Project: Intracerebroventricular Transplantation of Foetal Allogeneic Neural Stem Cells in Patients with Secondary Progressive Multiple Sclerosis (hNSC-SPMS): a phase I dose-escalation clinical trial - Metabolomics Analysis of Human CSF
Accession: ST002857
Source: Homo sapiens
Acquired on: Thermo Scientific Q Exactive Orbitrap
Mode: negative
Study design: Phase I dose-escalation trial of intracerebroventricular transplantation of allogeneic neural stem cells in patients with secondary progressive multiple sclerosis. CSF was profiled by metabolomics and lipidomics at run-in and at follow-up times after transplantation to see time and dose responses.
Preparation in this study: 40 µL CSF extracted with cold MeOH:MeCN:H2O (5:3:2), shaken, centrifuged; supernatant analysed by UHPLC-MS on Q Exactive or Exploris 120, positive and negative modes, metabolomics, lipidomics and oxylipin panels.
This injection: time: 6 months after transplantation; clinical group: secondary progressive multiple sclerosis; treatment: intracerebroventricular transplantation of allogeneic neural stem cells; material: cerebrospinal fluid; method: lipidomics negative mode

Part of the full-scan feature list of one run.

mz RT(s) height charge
160.097 99 8.8e3 -
261.099 99 1.4e4 -
217.098 99 1.2e4 -
309.083 99 8.7e3 -
179.118 100 1.4e4 -
194.981 100 1.2e4 -
169.061 100 1.0e4 -
143.107 100 2.9e4 -
301.048 100 2.7e4 -
374.992 100 1.8e4 -
322.177 100 1.7e4 -
252.135 100 1.4e4 -
218.129 100 1.3e4 -
466.111 100 1.3e4 -
238.145 100 1.3e4 -
183.102 100 1.3e4 -
237.161 100 1.0e4 -
214.098 100 1.0e4 -
240.136 100 9.8e3 -
130.086 100 8.3e3 -
317.071 101 9.0e4 -
316.057 101 8.3e4 -
173.024 101 7.2e4 -
159.944 101 6.9e4 -
301.041 101 6.1e4 -
349.055 101 5.6e4 -
396.069 101 5.5e4 -
317.054 101 5.4e4 -
397.066 101 4.7e4 -
367.213 101 2.3e4 -
225.160 101 1.9e4 -
215.093 101 1.6e4 -
335.061 101 1.4e4 -
158.857 101 1.3e4 -
264.983 101 1.3e4 -
224.148 101 1.2e4 -
276.171 101 1.2e4 -
286.203 101 1.2e4 -
202.144 101 1.1e4 -
231.143 101 1.0e4 -
184.134 101 1.0e4 -
192.958 101 9.8e3 -
135.047 101 8.9e4 1
313.656 101 4.6e4 -
239.444 101 4.1e4 -
332.052 101 4.1e4 -
296.511 101 3.9e4 -
297.581 101 3.9e4 -
312.499 101 3.9e4 -
351.052 101 3.5e4 -
430.017 101 3.0e4 -
260.141 101 2.4e4 -
213.124 101 2.0e4 -
216.114 101 1.7e4 -
387.097 101 1.6e4 -
477.072 101 1.6e4 -
431.017 101 1.5e4 -
297.182 101 1.3e4 -
226.156 101 1.1e4 -
178.502 101 1.1e4 -
257.176 101 9.4e3 -
201.322 102 1.1e4 -
218.093 102 8.9e3 -
227.004 102 3.3e4 -
333.049 102 2.9e4 -
182.093 102 1.9e4 -
241.003 102 1.4e4 -
233.155 102 7.2e4 1
279.164 102 2.0e4 -
173.117 102 1.5e4 -
253.075 102 1.3e4 -
306.182 102 1.2e4 -
142.086 102 1.1e4 -
525.249 103 6.5e4 1
278.188 103 1.2e4 -
313.177 103 1.2e4 -
158.081 103 2.1e4 -
243.135 103 1.4e4 -
238.892 103 1.4e4 -
217.075 103 1.2e4 -
208.950 103 1.2e4 -
149.060 103 1.1e4 -
195.077 103 1.0e4 -
129.054 103 8.8e3 -
237.044 104 2.1e4 -
313.165 104 1.7e4 -
184.108 104 1.2e4 -
282.146 104 1.1e4 -
459.203 104 3.2e4 1
269.013 104 1.7e4 -
255.172 104 1.7e4 -
257.240 104 1.4e4 -
185.129 104 9.3e3 -
353.200 104 1.5e4 -
231.090 104 1.4e4 -
247.120 104 9.8e3 -
395.244 105 3.4e4 -
237.136 105 1.2e4 -
200.727 105 1.1e4 -
221.066 105 1.0e4 -
166.061 105 9.0e3 -
139.075 105 8.4e3 -
289.167 106 1.3e4 -
140.082 106 1.0e4 -
286.203 106 9.0e3 -
274.157 106 1.9e4 -
281.107 106 1.4e4 -
240.161 106 1.4e4 -
226.120 106 1.4e4 -
238.957 106 1.3e4 -
447.035 106 1.2e4 -
226.108 106 1.2e4 -
243.197 106 1.0e4 -
179.101 106 9.7e3 -
177.077 107 3.8e4 -
583.257 107 2.0e4 -
152.967 107 1.7e4 -
210.030 107 1.5e4 -
194.905 107 1.2e4 -
361.012 107 1.2e4 -
596.121 107 9.1e3 -
432.124 107 9.1e3 -
209.067 107 6.5e4 -
416.019 107 4.2e4 -
286.064 107 4.1e4 -
168.019 107 3.8e4 -
287.062 107 3.6e4 -
463.076 107 1.9e4 -
212.140 107 1.2e4 -
211.046 107 1.2e4 -
235.109 107 1.1e4 -
134.035 107 1.1e4 -
240.135 107 1.0e4 -
392.075 107 1.0e4 -
168.113 107 9.3e3 -
238.671 107 4.9e4 -
298.540 107 2.1e4 -
523.082 107 1.9e4 -
211.027 107 1.6e4 -
208.097 107 1.4e4 -
303.022 107 1.3e4 -
358.993 107 1.2e4 -
214.189 107 1.1e4 -
197.154 107 1.1e4 -
320.198 107 9.9e3 -
239.159 107 9.8e3 -
217.075 107 9.7e3 -
129.054 107 8.6e3 -
143.990 107 8.0e3 -
239.445 108 8.8e4 -
223.375 108 6.3e4 -
238.677 108 4.6e4 -
299.621 108 3.5e4 -
421.227 108 2.2e4 -
201.322 108 1.7e4 -
298.547 108 1.5e4 -
191.118 108 1.2e4 -
524.136 108 1.4e4 -
283.228 108 1.3e4 -
238.120 108 1.1e4 -
295.166 108 9.2e3 -
719.344 109 1.6e4 -
192.102 109 1.4e4 -
283.155 109 1.4e4 -
287.152 109 1.1e4 -
377.004 109 5.4e4 1
376.025 109 1.3e4 -
272.057 109 1.1e4 -
193.109 109 1.0e4 -
266.151 110 2.8e4 -
305.023 110 1.2e4 -
293.180 110 4.2e4 -
178.087 110 1.3e4 -
271.228 110 2.8e4 -
500.090 110 1.0e4 -
222.114 110 8.7e3 -
305.031 110 8.3e3 -
222.679 111 4.5e4 -
571.111 111 1.5e4 -
445.200 111 1.3e4 -
231.143 111 1.1e4 -
247.120 111 1.0e4 -
222.935 111 9.3e3 -
333.138 111 3.6e4 -
194.082 111 1.3e4 -
261.145 111 1.2e4 -
184.108 111 1.0e4 -
182.101 111 9.4e3 -
301.167 111 9.0e3 -
223.120 111 1.7e4 -
253.075 111 1.7e4 -
250.145 111 1.6e4 -
294.183 111 1.5e4 -
143.081 111 1.2e4 -
214.098 111 9.8e3 -
429.301 112 2.4e4 -
189.077 112 1.4e4 -
168.077 112 1.0e4 -
192.981 112 8.4e3 -
173.092 112 8.0e3 -
238.156 112 1.8e4 -
159.893 112 1.1e4 -
188.010 112 1.0e4 -
149.060 112 8.8e3 -
215.093 113 1.4e4 -
171.066 113 1.0e4 -
287.994 113 1.0e4 -
198.076 113 8.6e3 -
305.216 113 1.7e4 -
335.061 113 1.2e4 -
197.118 113 9.5e3 -
221.154 114 4.0e4 -
303.003 114 2.6e4 -
255.196 114 2.6e4 -
126.904 114 1.5e4 -
524.112 114 1.3e4 -
242.039 114 1.3e4 -
252.135 114 1.3e4 -
333.228 114 1.3e4 -
284.974 114 1.1e4 -
186.157 114 9.9e3 -
316.979 114 9.8e3 -
204.123 114 9.0e3 -
224.103 114 8.8e3 -
277.184 114 7.2e4 1
349.055 114 5.9e4 1
378.984 114 1.4e4 -
393.963 114 1.3e4 -
501.069 114 1.2e4 -
277.167 114 9.7e3 -
499.072 115 1.9e4 -
375.096 115 1.2e4 -
489.249 115 1.2e4 -
178.502 115 8.6e3 -
274.157 115 1.4e4 -
226.120 115 1.2e4 -
169.086 115 1.0e4 -
140.082 115 9.9e3 -
477.072 115 1.4e4 -
305.023 115 1.1e4 -
237.161 115 9.5e3 -
218.129 116 1.3e4 -
429.019 116 1.3e4 -
243.036 116 1.2e4 -
466.111 116 1.2e4 -
301.167 116 1.1e4 -
143.990 116 9.5e3 -
169.061 116 9.1e3 -
344.999 116 9.2e3 -
146.024 116 8.2e3 -
156.102 117 1.4e4 -
391.019 117 1.4e4 -
272.150 117 1.2e4 -
303.021 117 1.2e4 -
298.177 117 1.1e4 -
307.192 117 4.3e4 -
287.152 117 1.1e4 -
206.129 118 1.5e4 -
152.071 118 3.1e4 -
309.175 118 3.3e4 -
168.019 118 2.3e4 -
176.980 118 2.0e4 -
247.031 119 8.5e4 -
202.029 119 8.0e4 -
470.088 119 7.5e4 -
225.062 119 7.2e4 -
152.967 119 6.3e4 -
210.070 119 4.5e4 -
169.034 119 4.4e4 -
147.029 119 3.9e4 -
280.982 119 3.6e4 -
151.987 119 2.3e4 -
281.980 119 2.3e4 -
136.972 119 2.0e4 -
282.978 119 1.9e4 -
257.239 119 1.8e4 -
253.075 119 1.6e4 -
156.980 119 1.4e4 -
178.087 119 1.2e4 -
164.821 119 8.4e4 -
387.097 119 7.6e4 1
193.035 119 3.8e4 -
153.002 119 3.8e4 -
154.946 119 3.7e4 -
602.347 119 3.3e4 -
179.019 119 3.1e4 -
504.036 119 2.9e4 -
239.023 119 2.4e4 -
179.055 119 1.4e4 -
226.986 120 9.8e4 -
433.012 120 8.1e4 1
312.497 120 7.6e4 -
471.066 120 7.5e4 1
457.064 120 6.8e4 -
296.511 120 5.9e4 -
228.966 120 5.2e4 -
389.290 120 5.0e4 -
379.002 120 4.6e4 -
581.049 120 4.6e4 -
208.976 120 4.5e4 -
232.924 120 4.3e4 -
222.679 120 4.1e4 -
358.014 120 3.9e4 -
283.995 120 3.8e4 -
287.045 120 3.6e4 -
675.096 120 3.5e4 -
281.016 120 3.3e4 -
507.139 120 3.0e4 -
488.109 120 2.8e4 -
264.983 120 2.5e4 -
388.860 120 2.4e4 -
506.015 120 2.2e4 -
301.144 120 2.2e4 -
508.121 120 2.0e4 -
218.999 120 1.5e4 -
310.178 120 1.5e4 -
211.170 120 1.2e4 -
190.985 120 1.2e4 -
313.657 121 9.3e4 -
388.283 121 9.2e4 -
595.101 121 9.2e4 -
179.904 121 8.0e4 -
297.582 121 7.9e4 -
244.997 121 6.8e4 -
312.504 121 5.8e4 -
296.517 121 5.5e4 -
419.050 121 4.6e4 -
430.017 121 4.1e4 -
137.026 121 3.9e4 -
351.052 121 3.7e4 -
302.023 121 3.3e4 -
302.006 121 3.3e4 -
199.133 121 3.2e4 -
222.683 121 2.8e4 -
477.072 121 2.5e4 -
158.858 121 2.5e4 -
279.172 121 2.3e4 -
374.992 121 2.0e4 -
431.087 121 1.9e4 -
270.216 121 1.8e4 -
178.502 121 1.7e4 -
241.119 121 1.7e4 -
417.210 121 1.6e4 -
157.789 121 1.4e4 -
163.060 121 1.3e4 -
434.320 121 4.3e4 -
367.213 121 4.2e4 -
473.109 121 3.2e4 -
186.113 121 2.8e4 -
219.113 121 2.8e4 -
353.201 121 2.1e4 -
431.018 121 2.0e4 -
280.167 121 1.9e4 -
493.124 121 1.9e4 -
227.140 121 1.8e4 -
213.025 121 1.8e4 -
279.164 121 1.7e4 -
249.135 121 1.7e4 -
317.976 122 2.1e4 -
245.151 122 1.7e4 -
306.182 122 1.6e4 -
237.993 122 1.5e4 -
227.107 122 1.5e4 -
288.182 122 1.8e4 -
237.124 122 2.3e4 -
265.156 122 2.1e4 -
377.986 122 1.9e4 -
292.203 122 1.4e4 -
157.061 123 2.1e4 -
313.176 123 1.8e4 -
183.077 123 1.8e4 -
194.118 123 1.6e4 -
177.066 123 1.4e4 -
137.071 123 8.3e4 -
291.200 124 6.6e4 -
164.071 124 2.2e4 -
329.073 124 1.7e4 -
341.208 124 1.5e4 -
231.125 124 1.4e4 -
249.124 124 1.4e4 -
701.334 124 1.3e4 -
144.056 124 1.1e4 -
432.123 124 1.0e4 -
224.129 124 2.8e4 -
241.156 124 2.2e4 -
225.160 124 2.1e4 -
223.108 124 1.7e4 -
240.161 124 1.4e4 -
303.022 124 1.3e4 -
182.118 124 1.3e4 -
149.199 125 4.7e4 -
389.877 125 3.2e4 -
281.249 125 2.0e4 -
156.980 125 1.6e4 -
244.155 125 1.5e4 -
156.066 125 1.4e4 -
171.077 125 1.3e4 -
229.109 125 1.1e4 -
421.227 125 3.3e4 -
278.151 125 1.6e4 -
